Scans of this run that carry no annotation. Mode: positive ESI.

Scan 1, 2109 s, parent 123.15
- Major (>30%): 123.31
- Minor (<5%): 95.55, 96.04

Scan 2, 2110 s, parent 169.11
- Major (>30%): 109.38
- Moderate (5-30%): 109.79, 123.27, 141.15, 151.15
- Minor (<5%): 81.71, 110.22, 123.65, 124.30, 126.45, 127.19, 141.56, 150.12, 151.58, 168.98

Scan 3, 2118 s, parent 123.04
- Major (>30%): 123.29
- Minor (<5%): 95.52, 95.95

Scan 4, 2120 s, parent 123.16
- Major (>30%): 123.30
- Minor (<5%): 96.04

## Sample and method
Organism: Heteropterys umbellata
Mass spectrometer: Amazon SL (Bruker Daltonics amaZon series)
Run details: material: leaves; extract: 80% ethanol; method: LC-MS/MS MRM positive mode, ion trap
Data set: Quantification and validation (MRM) of analysis - compounds isolated from Heteropterys umbellata (Malpighiaceae)
Tags: Malpighiaceae, Plants, Heteropterys umbellata, Quantification, MRM
